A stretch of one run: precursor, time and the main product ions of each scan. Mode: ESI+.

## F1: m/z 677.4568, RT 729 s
677.458:39 659.216:3 657.178:2 633.305:6 616.877:3 563.177:8 549.255:6 482.205:13 481.179:100 463.316:4 352.053:2 350.209:4 339.242:2 337.228:2 336.089:5 328.935:2

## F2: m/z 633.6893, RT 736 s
624.869:3 623.459:3 621.346:3 616.250:3 614.608:5 614.312:4 614.020:5 608.352:5 602.278:5 597.357:4 596.397:3 588.985:5 573.491:3 572.280:4 558.116:3 544.803:5 534.960:5 534.338:3 530.026:3 522.210:3 501.272:5 465.370:4 465.026:4 438.395:4 438.146:12 437.210:100 430.804:4 421.402:3 421.084:3 393.337:3 366.678:3 338.334:4 335.241:3 248.034:4 213.139:3 211.251:9

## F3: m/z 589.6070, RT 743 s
578.823:25 573.376:18 572.320:22 571.331:22 571.103:35 570.288:17 551.473:16 550.608:14 547.076:17 545.373:19 544.110:14 543.411:20 543.059:21 542.696:24 533.203:32 532.334:18 531.224:45 530.266:13 529.225:29 528.199:14 431.204:15 424.745:35 424.230:33 423.740:22 423.200:80 422.707:25 421.836:16 394.112:16 393.154:100 374.209:15 353.229:18 345.044:19 316.214:16 315.139:60 313.231:64 307.218:25

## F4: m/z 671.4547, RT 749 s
442.272:2 355.147:2 353.249:4 353.093:4 342.018:5 341.398:3 341.025:26 326.116:3 313.053:2 312.091:3 310.993:42 310.036:100 308.370:2 298.957:14 297.981:6 294.987:9 278.997:2 278.057:4 244.053:3 236.088:8

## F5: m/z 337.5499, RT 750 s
319.096:14 293.073:9 281.051:9 277.043:9 267.065:28 253.040:36 249.006:10 243.014:9 240.969:23 239.001:100 237.026:8 235.010:14 233.002:24 229.037:9 226.933:15 226.036:15 225.004:93 222.985:18 213.025:27 210.981:20 207.013:10 198.902:22 191.027:8 190.802:10 190.064:10 188.949:49 186.947:7 184.968:27 181.003:25 179.053:7 172.915:9 172.014:13 170.953:46 169.046:9 158.969:7 154.977:10

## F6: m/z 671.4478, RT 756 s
669.423:6 660.553:4 654.388:6 653.676:4 653.307:11 652.653:12 651.648:8 651.298:12 649.707:4 635.529:4 630.771:5 625.303:8 624.091:4 610.342:5 593.211:4 588.897:4 587.156:5 573.420:5 507.392:5 459.213:4 413.168:5 387.054:5 354.170:9 353.171:34 341.029:20 340.779:5 339.122:13 313.086:4 311.084:33 310.057:100 298.992:6 295.049:10 292.028:13 281.016:4 278.025:8 236.036:7

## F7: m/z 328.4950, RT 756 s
311.193:16 300.174:28 299.159:85 285.142:16 281.161:16 263.177:11 262.224:10 260.123:9 241.112:9 227.096:9 223.123:11 213.131:12 200.137:39 199.109:38 197.118:16 187.196:8 186.168:26 185.138:100 173.121:15 172.112:20 171.119:47 159.156:19 158.160:14 157.105:42 146.114:24 145.109:36 144.115:14 143.110:32 132.132:14 131.165:33 130.110:15 129.088:42 120.136:11 117.129:44 115.119:9 105.144:11

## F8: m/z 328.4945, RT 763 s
300.208:24 299.154:83 285.137:11 281.139:11 263.185:13 260.157:8 241.166:8 235.113:13 223.118:13 213.218:16 200.153:28 199.126:32 187.142:8 186.101:23 185.126:100 173.099:14 172.087:12 171.144:51 169.077:10 159.140:12 158.124:7 157.140:30 147.112:10 146.088:16 145.088:27 144.081:9 143.089:24 133.133:7 131.113:17 130.084:10 129.087:62 128.054:8 121.075:10 117.087:33 115.034:8 108.105:11

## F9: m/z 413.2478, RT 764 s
396.413:100 395.375:14 394.291:23 393.280:44 383.294:7 378.416:10 375.304:5 366.340:3 365.244:8 351.165:4 341.192:4 337.179:3 315.250:3 313.248:5 310.215:5 295.079:4 290.066:13 287.269:4 287.045:4 286.111:3 285.217:7 284.182:38 283.207:20 269.091:4 257.212:3 240.214:3 217.056:3 213.143:4 197.077:4 191.045:13 190.016:13 185.029:3 163.098:12 161.995:5 157.122:7 145.134:3

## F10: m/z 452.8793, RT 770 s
435.273:3 314.376:6 313.373:25 312.351:100 311.273:3 310.326:15 184.230:5 172.177:8

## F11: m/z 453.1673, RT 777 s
451.495:8 451.244:9 450.936:10 450.551:11 450.178:7 449.779:5 449.504:6 449.170:7 435.242:12 434.163:16 433.769:27 433.239:24 432.904:9 432.675:29 432.252:18 431.977:21 431.682:24 431.173:16 413.200:100 411.227:93 410.291:20 408.234:5 383.186:7 339.196:5 337.112:5 325.160:73 323.219:6 311.184:13 309.187:84 297.130:6 295.145:31 283.198:6 281.091:7 255.072:4 253.155:5 211.003:5

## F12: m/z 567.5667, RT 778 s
550.530:3 549.261:2 526.295:2 509.285:7 481.245:8 480.245:21 479.279:81 424.199:6 423.196:13 422.132:3 421.169:5 400.229:23 399.229:100 381.131:7 353.115:4 336.139:3 335.234:6 313.181:4 296.255:2 295.218:11 293.072:3 277.202:16 267.237:5 247.260:3 245.142:4 235.127:4 233.083:2 227.226:2 221.157:3 211.103:4 195.042:4 183.132:3

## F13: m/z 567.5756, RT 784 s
551.244:6 550.389:6 550.070:5 549.526:7 549.027:7 548.404:4 545.792:6 526.298:6 524.802:4 521.448:4 510.251:14 509.240:35 508.129:5 505.121:4 481.245:7 480.258:24 479.215:100 423.193:30 421.191:7 400.198:25 399.248:66 382.211:4 381.136:4 371.097:4 335.138:13 313.105:5 311.190:7 295.189:11 284.210:4 277.168:18 267.196:9 265.314:5 253.230:4 248.121:4 235.088:6 227.172:4

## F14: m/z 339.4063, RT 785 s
323.272:2 322.370:5 321.276:100 320.155:8 316.803:2 303.299:47 297.142:5 296.273:6 283.279:5 269.192:8 255.293:8 251.218:6 241.134:6 237.186:8 227.209:4 226.989:5 226.150:3 225.109:3 223.221:4 221.211:3 219.224:5 213.112:17 209.223:6 205.161:3 199.091:5 191.069:4 181.053:4 179.111:3 174.991:2 170.966:2 149.047:4 141.032:4 139.114:2 123.084:3 121.072:3 113.046:3

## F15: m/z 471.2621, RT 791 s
469.264:20 453.180:23 452.403:17 451.062:16 450.037:16 449.145:54 448.875:18 447.467:20 446.948:28 446.155:38 433.392:34 428.192:16 427.249:33 414.197:24 413.208:27 412.258:17 407.241:18 405.148:24 392.213:25 391.322:100 387.063:29 357.215:23 345.059:15 344.197:41 343.189:20 343.026:19 341.114:21 339.148:26 337.086:15 330.180:21 328.232:15 310.057:16 300.748:18 293.164:16 285.008:15 213.059:15

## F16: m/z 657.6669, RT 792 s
655.464:3 641.411:5 640.418:6 640.217:3 639.301:18 639.017:3 638.403:12 637.613:3 635.995:5 635.041:3 629.305:3 619.512:3 615.112:8 612.096:8 595.561:5 577.428:4 569.323:9 560.210:5 559.260:4 525.309:3 487.402:3 487.228:3 471.126:3 469.242:5 461.195:3 447.128:5 423.209:3 376.217:13 375.146:100 373.187:4 349.208:5 341.278:4 331.060:5 287.070:6 257.156:5 232.101:4

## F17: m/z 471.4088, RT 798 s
452.236:23 450.836:22 450.272:21 449.909:22 449.135:33 448.655:21 448.463:42 448.012:29 446.879:34 436.295:24 435.268:40 434.265:22 431.130:21 421.351:24 414.264:22 391.355:37 391.177:61 388.127:44 386.234:28 378.203:28 365.255:26 361.275:26 359.241:38 357.116:22 345.149:100 343.136:53 341.131:25 339.104:100 337.075:35 330.190:22 329.689:31 329.155:46 325.072:26 300.271:27 267.049:36 265.130:22

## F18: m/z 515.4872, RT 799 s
507.337:26 507.088:19 504.834:8 498.319:11 497.340:15 497.058:26 496.404:11 496.163:20 492.151:8 488.898:9 480.167:8 479.215:7 476.024:17 473.692:7 473.278:11 471.264:17 468.574:7 455.086:8 436.298:12 435.317:100 422.496:13 396.221:10 395.317:89 386.204:7 373.105:9 368.397:7 313.082:12 287.115:7 284.134:21 283.313:13 275.917:8 257.260:16 256.166:11 228.183:9 210.204:8 165.053:7

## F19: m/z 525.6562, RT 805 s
508.312:6 507.333:8 506.996:4 501.883:4 486.026:4 481.297:3 479.282:4 464.282:11 447.223:16 329.204:4 327.239:5 313.098:7 311.134:4 304.073:3 298.265:4 297.277:13 296.202:4 295.141:4 284.213:12 283.248:84 277.232:5 271.268:12 270.291:100 267.120:4 257.209:4 256.222:9 255.221:8 253.129:4 239.013:3 227.162:5 225.094:3 221.073:4 211.138:3 195.046:5 177.143:4 158.145:4

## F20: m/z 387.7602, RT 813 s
343.333:7 342.290:22 341.306:100 267.232:7 255.117:12 254.109:20 249.189:2 247.062:7 242.953:4 240.997:9 232.999:5 209.024:2 123.120:3 111.141:2

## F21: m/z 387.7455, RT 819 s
373.116:3 368.241:2 345.107:3 343.330:2 342.280:14 341.257:100 317.095:2 303.056:2 269.306:3 267.200:3 267.030:2 255.066:11 254.133:19 247.030:5 242.996:7 240.974:13 234.999:2 232.978:3 192.960:2 137.048:4

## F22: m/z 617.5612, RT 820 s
607.053:23 601.382:27 601.207:24 599.419:29 593.147:17 586.387:17 585.432:16 581.463:18 581.296:34 576.569:24 575.212:19 573.459:15 559.241:20 552.524:21 538.286:36 537.320:94 536.232:100 535.177:34 534.267:23 529.339:44 527.085:19 499.393:14 490.211:15 457.459:20 449.261:17 437.209:14 428.241:26 406.334:16 393.185:41 375.061:25 339.098:20 310.867:17 308.198:23 307.201:15 244.081:19 221.773:22

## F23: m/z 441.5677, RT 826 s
425.358:20 425.142:48 424.274:51 423.343:83 421.219:23 418.866:23 417.022:23 412.772:57 385.147:20 377.741:22 338.091:20 327.664:26 325.116:26 311.928:21 309.209:24 287.129:77 286.161:89 285.208:45 272.116:24 264.022:21 261.084:22 251.053:23 241.053:22 235.032:55 233.097:100 231.147:26 215.179:28 202.991:21 191.033:31 188.957:24 175.177:37 161.110:23 159.157:38 157.004:26 147.088:54 133.137:25

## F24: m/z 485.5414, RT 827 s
476.305:31 475.703:63 469.276:67 468.959:32 467.377:90 466.455:89 464.462:31 460.447:24 458.334:24 457.117:30 445.339:22 442.962:22 441.300:23 440.229:64 429.396:62 425.288:28 409.022:27 400.299:50 390.303:86 388.084:21 383.430:55 382.991:69 372.143:100 371.022:51 339.131:46 329.052:24 322.928:30 305.112:48 303.084:49 265.084:46 261.021:29 255.961:23 255.135:87 241.179:28 213.111:36 211.140:46

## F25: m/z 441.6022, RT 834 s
425.189:33 424.433:40 424.253:56 423.322:100 422.310:28 417.782:36 407.229:28 406.394:23 405.294:39 399.245:29 395.120:33 391.777:31 384.225:26 341.230:57 340.251:26 339.173:24 337.121:27 323.190:26 314.090:27 312.678:23 303.117:28 299.272:23 287.227:54 285.153:26 281.262:41 270.157:37 261.103:31 253.169:22 247.174:31 241.991:24 227.063:55 217.121:36 187.129:30 171.164:27 168.959:22 133.111:43

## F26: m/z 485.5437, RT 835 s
483.447:66 477.024:39 474.827:38 469.295:86 467.311:63 466.362:100 465.300:79 464.781:34 463.165:34 460.662:33 456.788:56 449.213:34 445.350:37 445.139:70 443.309:62 443.112:63 441.289:50 440.300:33 439.095:74 436.209:35 427.336:44 426.264:48 421.368:34 407.253:37 394.652:36 356.389:47 343.136:56 337.107:40 329.284:58 305.163:85 291.094:44 283.251:39 281.182:51 256.247:64 255.160:44 167.103:38

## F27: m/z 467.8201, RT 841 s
451.211:79 449.360:58 448.995:36 448.389:38 447.411:52 445.240:40 441.232:33 433.200:30 432.270:67 431.758:45 427.121:80 411.699:35 406.219:30 405.110:47 404.193:37 403.224:33 398.287:31 388.185:30 387.087:86 385.152:53 384.134:42 343.172:62 340.148:32 339.172:63 338.142:30 337.072:100 335.086:73 333.276:38 328.229:45 300.115:35 299.243:28 294.709:30 292.066:36 283.122:29 257.118:38 239.063:47

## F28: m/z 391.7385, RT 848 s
280.094:3 279.840:2 279.016:28 278.230:3 260.861:5 166.987:22 150.075:9 149.007:100 113.155:3 112.962:3

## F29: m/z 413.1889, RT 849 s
394.241:3 393.259:5 381.370:3 302.116:14 301.088:100 290.027:4 285.225:4 284.158:14 283.203:4 216.996:3 190.960:5 190.054:6 188.980:10 170.978:14 163.144:3 162.087:2

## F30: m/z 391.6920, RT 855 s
373.371:3 323.783:3 280.104:5 279.021:40 268.177:6 260.953:2 260.734:8 260.184:8 245.120:4 235.101:2 167.000:32 150.019:9 149.003:100

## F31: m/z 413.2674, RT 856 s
401.119:4 399.327:4 396.368:7 394.337:7 393.270:44 384.211:5 375.145:5 353.226:5 347.430:4 331.147:4 302.112:18 301.077:100 290.111:26 289.754:9 289.124:8 287.081:6 285.189:11 284.162:87 283.314:4 283.144:29 273.116:6 269.196:5 267.130:5 259.136:7 217.107:7 213.036:5 191.072:19 190.037:27 189.185:4 188.917:16 173.116:5 170.926:15 163.119:13 162.084:16 147.160:4 134.072:6

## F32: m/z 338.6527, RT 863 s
322.266:23 321.311:83 320.922:6 320.101:4 319.122:4 304.279:29 303.294:100 282.183:4 279.265:5 268.104:5 254.209:3 240.288:3 238.978:3 226.202:5 223.184:4 221.995:4 212.099:4 209.160:4 198.076:7 193.124:3 191.152:4 184.976:3 184.132:6 177.142:5 170.156:3 167.156:5 163.116:7 153.104:3 149.150:9 142.180:6 139.134:6 135.060:6 128.164:3 123.142:4 121.113:6 109.026:4

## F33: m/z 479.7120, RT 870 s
478.180:6 463.280:8 462.328:6 461.389:7 458.242:10 458.030:16 457.289:16 452.396:4 433.866:5 422.178:5 403.273:6 383.220:9 378.241:3 362.247:6 354.241:6 352.866:7 340.147:7 338.085:5 337.198:5 336.179:4 331.087:6 329.179:13 325.178:3 323.053:4 317.178:6 312.147:4 293.084:4 290.053:5 283.053:4 265.289:3 239.130:16 235.147:4 198.091:12 197.115:100 195.053:4 166.053:4

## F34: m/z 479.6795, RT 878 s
463.394:9 462.312:15 462.067:11 461.327:19 461.094:12 459.405:13 458.868:48 458.293:74 457.802:24 457.351:25 457.040:13 443.260:8 438.270:9 435.203:34 429.210:9 427.209:15 421.390:14 419.209:14 405.429:9 381.164:8 379.335:10 375.320:16 351.284:8 339.111:17 338.244:17 317.178:10 311.042:10 307.209:11 283.084:11 266.115:12 265.250:17 239.082:9 228.151:15 215.053:14 198.170:11 197.104:100

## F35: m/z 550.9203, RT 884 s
536.024:5 535.381:100 534.482:6 532.590:6 532.279:4 507.145:8 505.284:19 492.050:5 491.341:19 477.261:4 476.263:5 467.228:4 465.200:10 463.390:9 462.349:6 461.383:5 449.146:5 425.130:5 418.331:6 401.101:4 393.194:9 388.210:4 373.063:4 367.222:4 358.053:5 343.115:11 341.243:12 340.752:4 337.235:4 299.236:49 297.247:13 296.259:17 287.182:7 283.074:9 260.108:4 221.138:4

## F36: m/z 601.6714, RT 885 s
585.555:22 584.511:54 583.356:37 582.397:23 576.272:19 563.397:43 561.434:38 560.397:28 558.442:37 557.367:35 551.513:24 544.283:26 532.381:28 528.428:22 527.440:68 518.022:22 507.585:40 486.897:20 476.272:57 475.254:100 471.303:19 467.266:43 461.158:20 457.366:22 434.336:23 425.341:30 419.216:28 416.210:39 415.209:61 355.290:26 353.108:20 340.241:40 337.307:19 319.189:29 269.241:23 177.082:19

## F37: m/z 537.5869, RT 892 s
521.227:2 491.337:5 477.417:3 256.101:14 255.145:100 253.019:2 213.018:8 197.102:15

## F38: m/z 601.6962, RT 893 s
599.351:38 583.412:47 582.254:60 561.347:70 557.283:62 556.265:28 552.804:25 543.457:63 533.930:31 528.489:23 527.372:41 513.366:23 509.321:29 503.370:24 483.355:38 471.356:24 469.342:23 457.360:23 415.170:100 399.224:27 374.317:27 357.209:27 349.193:29 341.219:37 319.226:54 315.135:25 302.181:32 275.213:35 265.141:61 263.225:63 254.983:24 249.171:37 247.258:25 221.967:24 189.114:47 175.122:33

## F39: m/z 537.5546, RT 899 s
521.260:3 518.914:3 515.492:3 498.241:3 497.235:24 495.193:3 492.186:2 491.201:7 479.143:3 470.803:2 470.243:3 445.272:2 441.256:4 425.233:4 418.085:3 331.091:5 299.804:2 299.337:4 298.346:4 297.231:4 265.757:2 256.151:9 255.112:100 213.088:8 197.071:16 195.066:3 159.965:2

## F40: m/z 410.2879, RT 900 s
408.323:12 391.182:5 390.248:9 381.223:3 380.222:7 379.165:2 378.312:3 367.289:6 366.273:17 365.331:3 364.296:3 352.233:2 351.321:5 350.279:15 290.008:3 289.077:19 288.245:3 284.172:24 283.162:100 282.089:2 268.189:5 240.123:4 226.135:10 191.117:5 190.049:63 163.093:3 162.091:31

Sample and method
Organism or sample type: Fungi
Acquired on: amaZon X
Preparation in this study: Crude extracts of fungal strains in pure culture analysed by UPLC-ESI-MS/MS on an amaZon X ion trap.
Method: UPLC-ESI-MS/MS, amaZon X
Material: crude extract of pure fungal culture
Setting: root endosphere isolate
Title: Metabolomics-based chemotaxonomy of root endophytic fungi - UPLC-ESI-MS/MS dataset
